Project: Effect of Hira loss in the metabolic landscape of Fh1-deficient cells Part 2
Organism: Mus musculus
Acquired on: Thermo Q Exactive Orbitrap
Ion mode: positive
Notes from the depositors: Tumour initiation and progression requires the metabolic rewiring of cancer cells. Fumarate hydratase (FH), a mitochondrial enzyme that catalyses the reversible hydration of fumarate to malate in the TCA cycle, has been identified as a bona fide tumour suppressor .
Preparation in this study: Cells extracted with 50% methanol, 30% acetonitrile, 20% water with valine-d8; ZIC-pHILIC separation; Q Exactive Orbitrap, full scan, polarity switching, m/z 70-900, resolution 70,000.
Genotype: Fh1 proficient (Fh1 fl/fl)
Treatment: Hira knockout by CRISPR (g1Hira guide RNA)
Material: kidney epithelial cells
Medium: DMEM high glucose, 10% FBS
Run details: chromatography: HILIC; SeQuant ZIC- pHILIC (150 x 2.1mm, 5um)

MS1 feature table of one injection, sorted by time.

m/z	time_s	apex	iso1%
309.148	406	4.9e5	-
282.119	406	3.7e5	-
329.153	406	2.6e5	-
158.154	406	2.2e5	-
116.092	407	2.2e5	-
286.176	407	1.6e5	-
550.707	407	1.4e5	-
146.092	407	1.0e5	-
656.252	408	2.6e5	-
116.093	408	2.0e5	-
100.112	408	1.7e5	-
163.053	408	1.1e5	-
146.165	409	7.7e5	-
113.107	409	1.1e5	-
427.154	411	1.2e5	-
208.170	411	9.6e4	-
114.091	412	1.3e6	-
146.980	412	2.1e5	-
150.058	412	1.4e5	-
212.081	412	1.1e5	-
118.122	412	1.1e5	-
164.136	412	1.0e5	-
146.081	413	7.2e5	-
461.138	413	1.2e5	-
134.081	414	7.9e5	-
88.076	414	5.9e5	-
104.107	416	1.5e5	-
125.107	416	1.3e5	-
112.087	417	1.3e5	-
486.281	417	1.2e5	-
284.099	418	1.1e5	-
98.984	420	5.5e5	-
344.034	420	1.8e5	-
405.201	420	1.1e5	-
156.138	420	1.0e5	-
425.214	420	1.0e5	-
146.081	421	1.1e6	8
88.076	421	5.8e5	-
244.129	421	3.2e5	-
157.170	421	2.6e5	-
250.988	421	9.9e4	-
120.081	421	9.6e4	-
134.081	422	1.0e6	7
298.097	423	2.7e5	-
423.183	426	1.1e6	18
315.158	426	6.1e5	14
401.195	426	2.8e5	-
212.078	426	1.4e5	-
114.091	427	1.2e6	-
322.154	427	1.1e5	-
342.202	428	1.9e5	-
292.035	430	4.0e5	-
503.123	430	1.9e5	36
401.247	430	1.8e5	-
138.066	430	1.5e5	-
88.076	431	4.9e5	-
276.195	431	4.6e5	-
382.200	431	2.1e5	25
127.087	431	1.7e5	-
294.032	431	1.5e5	-
570.457	431	1.0e5	-
242.158	431	9.6e4	-
313.175	433	4.3e5	-
212.125	433	2.0e5	-
185.128	433	1.3e5	-
212.072	433	9.8e4	-
203.103	435	2.2e5	-
280.165	435	1.2e5	-
172.152	435	1.0e5	-
299.163	435	1.0e5	-
212.112	436	2.3e5	-
189.123	436	1.8e5	-
153.139	436	1.2e5	-
147.076	437	1.7e5	-
212.103	438	5.6e5	-
212.126	438	3.2e5	-
288.225	438	1.5e5	-
225.123	438	1.3e5	-
277.199	438	9.8e4	-
98.984	440	6.0e5	-
334.172	440	2.2e5	-
222.170	440	1.6e5	-
495.091	440	1.2e5	-
119.049	441	1.1e6	-
383.217	441	5.4e5	32
212.060	441	2.5e5	-
213.121	441	2.4e5	-
212.132	441	1.7e5	-
262.144	441	1.2e5	-
212.069	441	1.0e5	-
212.106	442	7.0e5	-
228.123	442	4.2e5	-
91.054	442	3.1e5	-
760.583	442	1.2e5	-
152.128	442	1.0e5	-
400.244	443	8.4e5	-
212.011	443	2.2e5	-
610.183	443	1.2e5	-
521.336	443	1.2e5	-
246.133	443	1.1e5	-
187.108	443	1.1e5	-
120.081	443	1.1e5	-
129.074	443	9.9e4	-
732.552	443	9.9e4	-
248.124	445	2.7e5	-
256.165	445	2.3e5	-
275.103	445	2.2e5	-
354.036	445	1.7e5	-
179.128	445	1.3e5	-
148.042	445	1.1e5	-
322.186	445	9.9e4	-
79.021	446	9.0e5	-
203.053	446	7.2e5	9
235.080	446	5.5e5	19
347.170	446	3.6e5	-
212.128	446	3.5e5	-
212.066	446	2.9e5	-
212.180	446	2.4e5	-
245.150	446	1.3e5	-
220.182	446	1.2e5	-
162.120	446	1.1e5	-
125.071	446	1.1e5	-
385.137	446	1.0e5	-
128.071	447	1.1e6	-
257.149	447	4.1e5	-
136.062	447	3.5e5	-
288.253	447	2.9e5	-
198.097	447	2.7e5	-
142.086	447	1.7e5	-
259.154	447	1.4e5	-
150.055	447	1.4e5	-
162.076	447	1.1e5	-
134.060	447	1.1e5	-
182.103	447	1.1e5	-
229.118	447	1.1e5	-
224.128	447	1.1e5	-
198.112	447	1.1e5	-
250.051	448	9.3e5	-
180.087	448	7.6e5	-
88.076	448	5.0e5	-
391.284	448	3.1e5	-
212.125	448	3.0e5	-
212.063	448	3.0e5	-
127.039	448	2.7e5	-
204.087	448	2.5e5	-
162.106	448	2.1e5	-
85.028	448	1.8e5	-
209.069	448	1.7e5	-
329.159	448	1.2e5	-
244.118	448	1.2e5	-
163.110	448	1.2e5	-
156.102	448	1.2e5	-
214.253	448	9.5e4	-
393.169	450	6.4e5	21
145.049	450	3.4e5	-
422.184	450	1.6e5	-
194.098	450	1.2e5	-
118.065	451	6.8e5	-
420.213	451	2.9e5	-
182.012	451	2.4e5	-
212.078	451	2.4e5	-
404.236	451	1.9e5	-
438.378	451	1.5e5	-
361.222	451	1.4e5	-
210.113	451	1.3e5	-
126.091	451	1.1e5	-
185.088	451	1.1e5	-
97.028	451	1.0e5	-
437.133	452	4.3e5	-
182.148	452	2.9e5	-
212.009	452	2.5e5	-
89.071	452	1.7e5	-
202.180	452	1.6e5	-
212.075	452	1.3e5	-
314.179	452	1.1e5	-
156.077	452	1.0e5	-
128.107	452	1.0e5	-
182.072	453	9.9e5	-
204.063	453	6.9e5	-
182.088	453	6.8e5	-
98.984	453	6.5e5	-
182.106	453	2.6e5	-
191.111	453	2.1e5	-
305.159	453	2.0e5	-
107.049	453	1.6e5	-
198.185	453	1.3e5	-
226.107	453	1.3e5	-
227.048	453	1.3e5	-
187.096	453	1.1e5	-
193.095	455	9.1e5	-
102.091	455	5.4e5	-
120.052	455	3.2e5	-
365.207	455	3.0e5	-
183.101	455	1.4e5	-
215.023	455	1.3e5	-
142.948	455	1.1e5	-
264.159	455	1.1e5	-
251.054	455	9.7e4	-
91.054	456	8.2e5	-
158.081	456	3.6e5	-
212.181	456	2.6e5	-
363.155	456	2.5e5	-
82.053	456	2.3e5	-
172.097	456	2.1e5	-
160.097	456	2.0e5	-
287.149	456	1.4e5	-
108.081	456	1.3e5	-
145.097	456	1.1e5	-
115.075	457	1.7e5	-
109.065	457	1.4e5	-
147.076	457	1.3e5	-
119.068	457	1.3e5	-
182.070	458	4.2e5	-
206.081	458	3.5e5	-
182.094	458	2.4e5	-
142.086	458	1.8e5	-
182.111	458	1.8e5	-
182.050	458	1.7e5	-
188.071	458	1.7e5	-
205.066	458	1.4e5	-
212.056	458	1.3e5	-
177.102	458	1.1e5	-
226.045	460	1.2e6	-
182.089	460	8.2e5	-
95.049	460	6.1e5	-
121.065	460	5.6e5	-
88.076	460	4.8e5	-
182.056	460	3.3e5	-
130.050	460	2.8e5	-
161.092	460	2.3e5	-
174.992	460	2.3e5	-
165.048	460	2.2e5	-
369.213	460	2.1e5	-
136.081	460	1.8e5	-
139.050	460	1.5e5	-
208.154	460	1.3e5	-
526.431	460	1.1e5	-
136.083	460	9.8e4	-
392.287	460	9.6e4	-
182.074	461	9.4e5	-
124.047	461	6.1e5	-
183.078	461	5.7e5	-
164.071	461	3.5e5	-
193.134	461	2.5e5	-
103.054	461	2.2e5	-
160.076	461	1.2e5	-
182.101	461	1.2e5	-
252.997	462	6.2e5	-
137.060	462	3.1e5	-
180.102	462	1.3e5	-
126.091	462	1.2e5	-
487.060	462	1.0e5	-
176.989	462	1.0e5	-
160.133	463	8.1e5	-
429.101	463	2.3e5	-
182.058	463	2.0e5	-
215.077	463	1.1e5	-
73.065	465	1.8e5	-
136.070	465	1.4e5	-
220.182	466	9.6e4	-
124.087	467	6.0e5	-
212.178	467	2.0e5	-
654.071	467	1.0e5	-
268.104	468	1.1e5	-
521.336	468	1.0e5	-
252.188	470	1.2e5	-
114.091	471	9.3e5	-
652.411	471	9.6e4	-
875.071	474	1.2e5	68
443.058	474	1.1e5	-
79.021	475	1.1e6	-
272.134	475	1.8e5	-
608.058	475	1.7e5	-
708.073	475	1.1e5	-
420.550	475	1.1e5	-
417.555	475	1.1e5	-
712.566	475	1.0e5	-
873.074	475	1.0e5	-
342.044	476	6.6e5	-
551.062	476	5.7e5	-
505.048	476	3.3e5	-
471.556	476	1.5e5	-
714.565	476	1.0e5	-
721.054	477	7.7e5	-
393.050	477	7.2e5	-
287.044	477	5.5e5	-
283.050	477	5.0e5	-
179.040	477	4.7e5	-
445.054	477	2.2e5	-
419.552	477	2.0e5	-
339.048	477	1.8e5	-
452.045	477	1.7e5	-
344.042	477	1.4e5	-
601.068	477	1.1e5	-
502.051	477	1.0e5	-
549.064	477	9.8e4	-
449.048	477	9.8e4	-
707.075	479	1.3e6	-
552.060	479	9.5e5	-
554.057	479	8.8e5	58
503.051	479	8.8e5	-
391.053	479	8.1e5	-
553.058	479	7.6e5	-
285.047	479	7.6e5	-
605.064	479	7.4e5	28
495.063	479	7.2e5	-
660.063	479	6.0e5	9
450.048	479	5.4e5	-
658.067	479	5.2e5	-
609.057	479	4.6e5	19
395.047	479	4.5e5	-
550.063	479	4.2e5	-
79.229	479	3.5e5	-
656.069	479	3.4e5	-
378.133	479	2.8e5	-
79.007	479	2.6e5	-
79.451	479	2.6e5	-
664.057	479	2.3e5	-
723.052	479	2.2e5	-
79.228	479	2.1e5	-
181.038	479	1.9e5	-
418.553	479	1.6e5	-
397.045	479	1.2e5	-
713.565	479	1.1e5	-
558.050	479	1.1e5	-
552.559	479	1.0e5	-
336.053	480	1.1e6	-
442.059	480	8.4e5	-
177.043	480	5.4e5	-
603.067	480	4.4e5	30
389.056	480	3.2e5	-
447.051	480	2.0e5	-
289.041	480	1.9e5	-
79.449	480	1.6e5	-
874.073	480	1.6e5	-
79.006	480	1.5e5	-
472.555	480	1.3e5	-
79.673	480	1.3e5	-
78.785	480	1.3e5	-
871.077	480	1.2e5	81
232.043	480	1.1e5	-
548.066	480	1.0e5	-
144.102	482	3.8e5	-
212.125	482	2.8e5	-
212.181	482	1.9e5	-
167.048	484	9.9e5	-
88.076	484	3.7e5	-
212.009	484	2.4e5	-
134.081	484	2.2e5	-
129.055	484	1.9e5	-
222.097	484	1.6e5	-
144.065	484	1.4e5	-
261.144	484	1.4e5	-
234.108	484	1.4e5	-
177.087	484	1.3e5	-
147.065	484	1.1e5	-
202.082	484	1.1e5	-
199.107	484	1.1e5	-
120.081	484	1.1e5	-
274.092	484	1.0e5	-
354.035	484	9.7e4	-
212.105	485	6.7e5	-
193.095	485	4.1e5	-
277.089	485	2.8e5	-
212.178	485	2.7e5	-
243.109	485	1.5e5	-
212.075	485	1.4e5	-
226.107	485	1.0e5	-
111.044	485	9.7e4	-
98.984	486	5.8e5	-
292.035	486	2.7e5	-
347.170	486	2.6e5	-
171.109	486	1.3e5	-
488.177	486	1.1e5	-
294.032	486	1.0e5	-
114.091	487	1.2e6	-
172.120	487	1.0e5	-
364.117	489	3.5e5	13
401.195	489	3.4e5	-
212.128	489	2.7e5	-
503.123	489	1.7e5	-
270.148	489	1.3e5	-
327.158	489	1.3e5	-
212.134	489	9.9e4	-
353.207	489	9.5e4	-
400.244	490	6.7e5	-
88.076	490	5.1e5	-
170.092	490	2.1e5	-
333.169	490	1.6e5	-
212.058	490	1.4e5	-
156.138	490	9.6e4	-
343.234	491	2.5e5	-
280.165	491	1.2e5	-
305.159	491	1.1e5	-
190.050	491	9.8e4	-
332.185	492	2.7e5	-
148.097	492	2.5e5	-
474.115	492	1.2e5	-
342.202	494	4.3e5	18
198.089	494	3.5e5	-
